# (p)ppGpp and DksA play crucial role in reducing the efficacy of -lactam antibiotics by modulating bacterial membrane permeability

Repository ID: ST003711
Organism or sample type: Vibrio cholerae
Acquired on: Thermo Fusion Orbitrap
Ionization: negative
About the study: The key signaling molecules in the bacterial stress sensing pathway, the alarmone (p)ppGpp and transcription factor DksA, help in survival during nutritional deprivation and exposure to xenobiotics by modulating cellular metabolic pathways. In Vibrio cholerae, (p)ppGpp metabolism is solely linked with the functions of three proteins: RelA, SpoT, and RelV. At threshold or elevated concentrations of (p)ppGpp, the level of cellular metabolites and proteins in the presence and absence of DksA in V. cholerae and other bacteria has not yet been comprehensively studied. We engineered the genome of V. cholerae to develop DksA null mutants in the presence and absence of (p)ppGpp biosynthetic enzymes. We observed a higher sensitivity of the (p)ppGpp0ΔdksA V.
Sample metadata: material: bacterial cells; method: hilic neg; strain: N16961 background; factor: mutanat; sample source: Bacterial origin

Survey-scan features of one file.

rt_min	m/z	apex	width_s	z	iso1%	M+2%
5.99	500.0902	2.3e4	11	-	-	-
5.99	739.0296	2.3e4	7	-	-	-
5.99	243.0624	2.1e4	9	-	-	-
5.99	245.9713	2.1e4	10	-	-	-
5.99	244.0140	1.9e4	14	-	-	-
5.99	331.9480	1.9e4	7	-	-	-
5.99	218.0671	1.7e4	9	-	-	-
5.99	146.0274	1.7e4	14	-	-	-
5.99	353.0597	1.6e4	7	-	-	-
5.99	146.1490	1.4e4	12	-	-	-
5.99	754.0081	1.3e4	7	-	-	-
5.99	628.0567	1.1e4	7	-	-	-
5.99	185.9998	1.1e4	12	-	-	-
5.99	332.1466	1.1e4	12	-	-	-
5.99	375.0192	1.1e4	7	-	-	-
5.99	356.9922	1.1e4	25	-	-	-
5.99	349.0190	9.5e3	9	-	-	-
5.99	245.0264	8.2e3	12	-	-	-
5.99	373.1732	8.1e3	14	-	-	-
5.99	246.0212	7.2e3	11	-	-	-
5.99	214.0333	6.5e3	10	-	-	-
5.99	177.0404	6.4e3	18	-	-	-
5.99	124.0402	5.7e3	48	-	-	-
6.02	302.5337	6.6e4	11	2	22	-
6.02	644.0306	6.1e4	11	1	26	-
6.02	558.0647	5.2e4	11	1	21	-
6.02	146.0237	4.9e4	12	-	-	-
6.02	264.0727	4.6e4	11	-	-	-
6.02	123.9020	4.2e4	14	-	-	-
6.02	248.0777	3.9e4	7	-	-	-
6.02	134.8646	3.7e4	16	-	-	-
6.02	132.9996	3.0e4	11	-	-	-
6.02	133.0283	2.8e4	14	-	-	-
6.02	717.2957	2.5e4	7	1	32	-
6.02	191.0673	1.8e4	9	-	-	-
6.02	269.0670	1.6e4	7	-	-	-
6.02	391.9561	1.5e4	14	-	-	-
6.02	338.0261	1.5e4	12	-	-	-
6.02	125.9001	1.4e4	14	-	-	-
6.02	278.0884	1.4e4	12	-	-	-
6.02	200.0564	1.4e4	12	-	-	-
6.02	186.0174	1.2e4	9	-	-	-
6.02	189.0404	1.2e4	7	-	-	-
6.02	125.8990	1.1e4	18	-	-	-
6.02	175.0247	1.1e4	11	-	-	-
6.02	318.1309	1.1e4	11	-	-	-
6.02	274.0571	1.1e4	7	-	-	-
6.02	351.9976	1.0e4	9	-	-	-
6.02	230.0671	9.7e3	16	-	-	-
6.02	302.1361	9.5e3	18	-	-	-
6.02	232.0940	9.4e3	9	-	-	-
6.02	374.1571	7.6e3	9	-	-	-
6.02	617.2245	5.4e3	14	-	-	-
6.05	281.9693	5.7e4	11	-	-	-
6.05	356.0156	5.6e4	11	-	-	-
6.05	165.0193	4.8e4	37	-	-	-
6.05	111.0086	2.4e4	9	-	-	-
6.05	358.0910	2.3e4	9	-	-	-
6.05	539.0092	2.1e4	12	-	-	-
6.05	319.9252	2.0e4	9	-	-	-
6.05	541.0248	1.5e4	9	-	-	-
6.05	466.9776	1.3e4	18	-	-	-
6.05	336.0604	1.3e4	7	-	-	-
6.05	206.0671	1.3e4	7	-	-	-
6.05	646.2584	1.0e4	7	-	-	-
6.05	299.0998	9.3e3	9	-	-	-
6.05	139.0399	8.5e3	12	-	-	-
6.05	393.9715	7.9e3	11	-	-	-
6.05	136.8621	7.7e3	18	-	-	-
6.08	293.0992	5.1e4	12	-	-	-
6.08	146.5164	4.7e4	10	-	-	-
6.08	145.5773	4.5e4	10	-	-	-
6.08	156.0665	4.4e4	14	-	-	-
6.08	360.0704	3.1e4	7	-	-	-
6.08	344.0403	2.9e4	9	-	-	-
6.08	288.1203	2.8e4	10	-	-	-
6.08	455.0977	2.5e4	12	-	-	-
6.08	246.0620	2.2e4	9	-	-	-
6.08	183.9707	2.1e4	10	-	-	-
6.08	192.9907	1.9e4	14	-	-	-
6.08	136.8631	1.8e4	14	-	-	-
6.08	603.0041	1.7e4	9	-	-	-
6.08	599.0304	1.6e4	7	-	-	-
6.08	261.9869	1.5e4	14	-	-	-
6.08	284.0542	1.2e4	12	-	-	-
6.08	241.0121	1.1e4	30	-	-	-
6.08	246.0175	1.1e4	30	-	-	-
6.08	451.9770	1.1e4	9	-	-	-
6.08	129.0323	9.9e3	9	-	-	-
6.08	340.0417	9.5e3	11	-	-	-
6.08	359.1574	9.2e3	16	-	-	-
6.08	171.0661	7.7e3	122	-	-	-
6.08	138.0560	7.6e3	12	-	-	-
6.08	144.0665	7.6e3	23	-	-	-
6.08	215.1038	7.5e3	12	-	-	-
6.11	260.0890	5.9e4	9	-	-	-
6.11	205.0354	5.5e4	14	-	-	-
6.11	475.1306	5.0e4	9	-	-	-
6.11	806.3436	4.7e4	7	-	-	-
6.11	274.1047	4.0e4	9	-	-	-
6.11	146.0671	3.1e4	12	-	-	-
6.11	88.9879	3.0e4	28	-	-	-
6.11	231.0988	3.0e4	9	-	-	-
6.11	134.8660	2.7e4	16	-	-	-
6.11	620.0542	2.6e4	7	-	-	-
6.11	406.5431	1.8e4	7	-	-	-
6.11	272.0543	1.7e4	7	-	-	-
6.11	142.0508	1.4e4	25	-	-	-
6.11	330.0612	1.4e4	14	-	-	-
6.11	98.9557	1.3e4	11	-	-	-
6.11	185.0567	1.2e4	11	-	-	-
6.11	398.0471	1.2e4	7	-	-	-
6.11	470.5630	1.2e4	7	-	-	-
6.11	317.0395	1.1e4	7	-	-	-
6.11	179.0197	1.0e4	23	-	-	-
6.11	337.0632	9.9e3	12	-	-	-
6.11	493.1087	6.5e3	14	-	-	-
6.11	118.9984	5.7e3	14	-	-	-
6.11	445.1945	4.8e3	10	-	-	-
6.14	513.1228	6.6e4	9	-	-	-
6.14	387.1146	5.7e4	11	-	-	-
6.14	362.6028	4.6e4	7	-	-	-
6.14	160.0614	4.0e4	12	-	-	-
6.14	618.0859	3.5e4	9	-	-	-
6.14	383.0152	2.5e4	9	-	-	-
6.14	417.0918	2.2e4	9	-	-	-
6.14	354.0615	2.0e4	7	-	-	-
6.14	196.9762	1.7e4	16	-	-	-
6.14	499.1074	1.7e4	11	-	-	-
6.14	268.9741	1.6e4	11	-	-	-
6.14	526.1182	1.5e4	7	-	-	-
6.14	256.0229	1.2e4	11	-	-	-
6.14	364.9352	1.0e4	9	-	-	-
6.14	136.0403	5.6e3	12	-	-	-
6.17	326.9798	3.8e4	9	-	-	-
6.17	268.9162	3.3e4	14	-	-	-
6.17	215.0327	3.2e4	12	-	-	-
6.17	493.0270	3.2e4	7	-	-	-
6.17	463.0973	2.9e4	11	-	-	-
6.17	337.0557	2.7e4	14	-	-	-
6.17	287.0175	2.6e4	9	-	-	-
6.17	266.9584	2.6e4	7	-	-	-
6.17	289.1044	2.4e4	7	-	-	-
6.17	405.0917	2.3e4	7	-	-	-
6.17	271.0340	1.9e4	11	-	-	-
6.17	394.0660	1.3e4	9	-	-	-
6.17	367.1490	1.3e4	7	-	-	-
6.17	242.9912	1.3e4	16	-	-	-
6.17	338.0666	1.2e4	7	-	-	-
6.17	444.0322	1.1e4	12	-	-	-
6.17	378.9604	1.0e4	12	-	-	-
6.17	644.6515	9.0e3	9	-	-	-
6.17	366.0709	7.7e3	14	-	-	-
6.17	588.0751	7.6e3	7	-	-	-
6.20	470.0472	6.6e4	11	-	-	-
6.20	217.0831	4.3e4	12	-	-	-
6.20	485.0581	4.0e4	11	-	-	-
6.20	603.6611	4.0e4	7	2	50	-
6.20	543.0637	4.0e4	9	-	-	-
6.20	472.0628	3.7e4	9	-	-	-
6.20	166.9750	3.5e4	18	-	-	-
6.20	442.0525	3.3e4	11	-	-	-
6.20	436.9659	2.1e4	9	-	-	-
6.20	438.9817	1.8e4	9	-	-	-
6.20	258.9864	1.7e4	9	-	-	-
6.20	396.9945	1.7e4	11	-	-	-
6.20	329.0304	1.6e4	9	-	-	-
6.20	336.9734	1.6e4	11	-	-	-
6.20	130.0509	1.5e4	9	-	-	-
6.20	638.0308	1.5e4	7	-	-	-
6.20	261.0730	1.5e4	7	-	-	-
6.20	270.9318	1.4e4	18	-	-	-
6.20	261.0019	1.4e4	7	-	-	-
6.20	553.0480	1.4e4	7	-	-	-
6.20	351.0003	1.3e4	7	-	-	-
6.20	248.9573	1.3e4	7	-	-	-
6.20	372.6159	1.2e4	7	-	-	-
6.20	497.0915	1.1e4	12	-	-	-
6.20	153.9909	1.0e4	9	-	-	-
6.20	417.0208	9.3e3	12	-	-	-
6.20	253.0102	7.8e3	9	-	-	-
6.22	243.0988	5.9e4	11	-	-	-
6.22	318.5119	5.9e4	7	-	-	-
6.22	308.9784	5.5e4	11	-	-	-
6.22	347.0398	4.9e4	14	-	-	-
6.22	211.0014	4.8e4	16	-	-	-
6.22	530.0684	4.5e4	9	-	-	-
6.22	310.9940	2.9e4	11	-	-	-
6.22	328.9373	2.1e4	12	-	-	-
6.22	375.1160	1.8e4	7	-	-	-
6.22	496.9870	1.5e4	7	-	-	-
6.22	334.1257	1.4e4	14	-	-	-
6.22	306.9394	1.3e4	9	-	-	-
6.22	273.0019	1.3e4	11	-	-	-
6.22	304.9237	1.3e4	9	-	-	-
6.22	311.0153	1.2e4	9	-	-	-
6.22	306.0498	1.0e4	11	-	-	-
6.22	254.9680	7.1e3	7	-	-	-
6.25	164.0386	6.6e4	9	-	-	-
6.25	368.9995	6.5e4	11	-	-	-
6.25	358.0547	6.2e4	9	-	-	-
6.25	604.0702	4.2e4	9	-	-	-
6.25	560.0790	3.3e4	9	-	-	-
6.25	201.0881	2.8e4	9	-	-	-
6.25	332.9552	2.5e4	20	-	-	-
6.25	573.0742	2.4e4	9	-	-	-
6.25	288.9969	2.3e4	11	-	-	-
6.25	320.1101	1.7e4	9	-	-	-
6.25	456.0316	1.7e4	7	-	-	-
6.25	526.9978	1.7e4	11	-	-	-
6.25	330.6048	1.6e4	7	-	-	-
6.25	229.0830	8.6e3	12	-	-	-
6.25	348.9709	7.5e3	7	-	-	-
6.25	212.9806	7.4e3	21	-	-	-
6.28	411.0214	5.0e4	11	-	-	-
6.28	364.9447	4.5e4	11	-	-	-
6.28	310.9577	3.6e4	9	-	-	-
6.28	294.9627	2.8e4	9	-	-	-
6.28	354.9838	2.6e4	11	-	-	-
6.28	127.0512	2.4e4	9	-	-	-
6.28	426.0574	2.3e4	9	-	-	-
6.28	557.0083	2.3e4	12	-	-	-
6.28	462.9219	2.2e4	7	-	-	-
6.28	252.9992	2.2e4	9	-	-	-
6.28	654.9855	2.1e4	11	-	-	-
6.28	228.0280	1.9e4	32	-	-	-
6.28	393.0443	1.8e4	16	-	-	-
6.28	421.0392	1.8e4	11	-	-	-
6.28	243.0390	1.7e4	7	-	-	-
6.28	254.9005	1.4e4	9	-	-	-
6.28	421.0057	1.4e4	11	-	-	-
6.28	342.9841	1.3e4	14	-	-	-
6.28	426.0224	1.2e4	21	-	-	-
6.28	427.0050	1.0e4	14	-	-	-
6.28	500.8777	9.6e3	7	-	-	-
6.28	274.0337	7.8e3	7	-	-	-
6.28	401.2155	7.3e3	9	-	-	-
6.28	96.9801	6.8e3	16	-	-	-
6.28	402.9952	5.6e3	12	-	-	-
6.31	236.9572	6.5e4	9	-	-	-
6.31	252.9522	6.2e4	9	-	-	-
6.31	590.9094	5.6e4	12	-	-	-
6.31	362.0509	4.8e4	11	-	-	-
6.31	184.9856	4.7e4	19	-	-	-
6.31	296.9785	3.4e4	12	-	-	-
6.31	96.9599	3.2e4	7	-	-	-
6.31	424.9660	3.1e4	7	-	-	-
6.31	549.0630	2.8e4	9	-	-	-
6.31	526.8334	2.6e4	12	-	-	-
6.31	113.0355	2.6e4	9	-	-	-
6.31	628.8654	2.3e4	16	-	-	-
6.31	726.8423	2.0e4	12	-	-	-
6.31	445.0157	1.8e4	9	-	-	-
6.31	221.0667	1.8e4	11	-	-	-
6.31	358.9477	1.7e4	12	-	-	-
6.31	420.0218	1.7e4	7	-	-	-
6.31	662.7664	1.5e4	16	-	-	-
6.31	136.9644	1.4e4	21	-	-	-
6.31	347.0023	1.4e4	9	-	-	-
6.31	334.9342	1.2e4	9	-	-	-
6.31	366.9602	1.2e4	11	-	-	-
6.31	451.0496	1.1e4	9	-	-	-
6.31	169.8769	1.1e4	23	-	-	-
6.31	319.0437	1.0e4	11	-	-	-
6.31	214.9963	9.5e3	20	-	-	-
6.31	790.9177	8.6e3	11	-	-	-
6.31	824.8196	8.4e3	11	-	-	-
6.31	380.0156	8.2e3	21	-	-	-
6.31	396.9536	7.5e3	11	-	-	-
6.31	143.0349	7.0e3	23	-	-	-
6.31	95.0249	6.5e3	48	-	-	-
6.34	537.0630	3.9e4	7	-	-	-
6.34	98.9737	3.5e4	16	-	-	-
6.34	601.1391	2.6e4	11	-	-	-
6.34	390.9005	2.5e4	9	-	-	-
6.34	179.0560	2.5e4	9	-	-	-
6.34	174.9469	2.4e4	21	-	-	-
6.34	305.5709	2.2e4	7	-	-	-
6.34	476.9584	1.9e4	14	-	-	-
6.34	688.8864	1.9e4	9	-	-	-
6.34	617.0295	1.8e4	7	-	-	-
6.34	752.9622	1.7e4	11	-	-	-
6.34	444.0679	1.5e4	9	-	-	-
6.34	196.9507	1.4e4	11	-	-	-
6.34	114.0195	1.4e4	16	-	-	-
6.34	341.0256	1.3e4	14	-	-	-
6.34	158.9253	1.2e4	9	-	-	-
6.34	196.9447	1.2e4	39	-	-	-
6.34	266.0704	1.2e4	11	-	-	-
6.34	552.9535	1.1e4	7	-	-	-
6.34	574.9356	1.0e4	11	-	-	-
6.34	197.8950	8.9e3	9	-	-	-
6.34	223.0014	8.0e3	11	-	-	-
6.34	624.8106	7.4e3	9	-	-	-
6.34	178.9401	7.2e3	7	-	-	-
6.34	116.9828	6.8e3	16	-	-	-
6.34	187.1088	6.6e3	11	-	-	-
6.34	254.9590	5.6e3	11	-	-	-
6.37	507.9795	5.4e4	7	-	-	-
6.37	545.9355	3.8e4	9	-	-	-
6.37	670.0326	3.5e4	7	-	-	-
6.37	410.0026	3.5e4	9	-	-	-
6.37	610.0116	3.5e4	9	-	-	-
6.37	572.0555	3.1e4	7	-	-	-
6.37	512.0344	2.8e4	9	-	-	-
6.37	556.1651	2.6e4	7	-	-	-
6.37	707.9882	2.3e4	9	-	-	-
6.37	587.0911	2.3e4	7	-	-	-
6.37	215.0458	2.3e4	9	-	-	-
6.37	378.9815	2.1e4	18	-	-	-
6.37	605.9567	2.0e4	7	-	-	-
6.37	741.8896	2.0e4	9	-	-	-
6.37	180.9309	1.9e4	28	-	-	-
6.37	152.9957	1.9e4	9	-	-	-
6.37	805.9655	1.7e4	7	-	-	-
6.37	843.9210	1.2e4	7	-	-	-
6.37	768.0097	1.2e4	7	-	-	-
6.37	903.9424	1.1e4	7	-	-	-
6.37	298.0100	1.0e4	7	-	-	-
6.37	96.9813	1.0e4	9	-	-	-
6.37	504.0891	9.9e3	7	-	-	-
6.37	384.0468	9.3e3	7	-	-	-
6.37	258.1826	9.0e3	14	-	-	-
6.37	385.0657	6.9e3	11	-	-	-
6.40	558.1820	3.1e4	9	-	-	-
6.40	643.9127	2.5e4	9	-	-	-
6.40	291.0836	2.2e4	20	-	-	-
6.40	485.9144	2.1e4	11	-	-	-
6.40	334.0077	2.1e4	9	-	-	-
6.40	296.0518	1.9e4	9	-	-	-
6.40	681.8684	1.8e4	11	-	-	-
6.40	140.0117	1.8e4	7	-	-	-
6.40	174.0884	1.7e4	9	-	-	-
6.40	287.9814	1.6e4	9	-	-	-
6.40	779.8453	1.6e4	9	-	-	-
6.40	431.9845	1.5e4	9	-	-	-
6.40	131.0824	1.3e4	7	-	-	-
6.40	198.0173	1.1e4	18	-	-	-
6.40	351.9796	9.7e3	7	-	-	-
6.40	529.9613	8.4e3	7	-	-	-
6.40	469.9404	8.3e3	9	-	-	-
6.40	567.9175	7.4e3	7	-	-	-
6.40	493.9359	5.6e3	11	-	-	-
6.40	387.2754	5.2e3	41	-	-	-
6.43	583.8916	2.2e4	11	-	-	-
6.43	498.1610	1.9e4	9	-	-	-
6.43	764.7984	9.5e3	12	-	-	-
6.43	612.8912	9.1e3	18	-	-	-
6.43	349.0543	8.1e3	9	-	-	-
6.46	178.9726	5.2e4	37	-	-	-
6.46	214.8918	3.2e4	23	-	-	-
6.46	564.7894	2.8e4	18	-	-	-
6.46	289.1156	2.8e4	9	-	-	-
6.46	216.9285	2.4e4	23	-	-	-
6.46	530.8884	2.0e4	20	-	-	-
6.46	487.1450	1.8e4	7	-	-	-
6.46	198.9179	1.4e4	21	-	-	-
6.46	373.2094	1.3e4	11	-	-	-
6.46	427.1240	1.1e4	7	-	-	-
6.46	548.8165	1.1e4	51	-	-	-
6.46	666.8211	1.0e4	11	-	-	-
6.46	514.9143	1.0e4	18	-	-	-
6.46	99.0086	9.8e3	39	-	-	-
6.46	439.0965	8.8e3	9	-	-	-
6.46	468.8880	8.7e3	12	-	-	-
6.46	650.8472	7.9e3	9	-	-	-
6.46	246.9503	7.7e3	28	-	-	-
6.46	252.0393	6.9e3	19	-	-	-
6.49	466.8122	4.4e4	14	-	-	-
6.49	314.9057	3.7e4	37	-	-	-
6.49	450.8384	2.1e4	16	-	-	-
6.49	586.7716	1.5e4	16	-	-	-
6.49	700.7222	1.4e4	12	-	-	-
6.49	406.7913	1.2e4	14	-	-	-
6.49	234.9006	1.2e4	25	-	-	-
6.49	738.6786	1.1e4	9	-	-	-
6.49	428.7916	1.0e4	28	-	-	-
6.49	178.8404	9.3e3	39	-	-	-
6.49	684.7487	9.1e3	7	-	-	-
6.49	722.7044	9.0e3	11	-	-	-
6.49	281.9789	6.5e3	25	-	-	-
6.49	472.8203	6.2e3	7	-	-	-
6.49	604.8210	6.2e3	11	-	-	-
6.52	504.7683	3.0e4	14	-	-	-
6.52	352.8616	2.8e4	19	-	-	-
6.52	488.7944	2.8e4	14	-	-	-
6.52	442.7681	2.8e4	23	-	-	-
6.52	602.7453	2.3e4	12	-	-	-
6.52	178.0720	2.1e4	7	-	-	-
6.52	136.8916	2.1e4	35	-	-	-
6.52	640.7013	1.7e4	11	-	-	-
6.52	356.0869	1.5e4	7	-	-	-
6.52	416.1078	1.4e4	7	-	-	-
6.52	578.7010	1.3e4	12	-	-	-
6.52	624.7277	1.3e4	11	-	-	-
6.52	542.7242	1.1e4	16	-	-	-
6.52	350.8249	9.8e3	18	-	-	-
6.52	760.6601	9.6e3	11	-	-	-
6.52	312.8690	9.6e3	27	-	-	-
6.52	288.8246	9.1e3	16	-	-	-
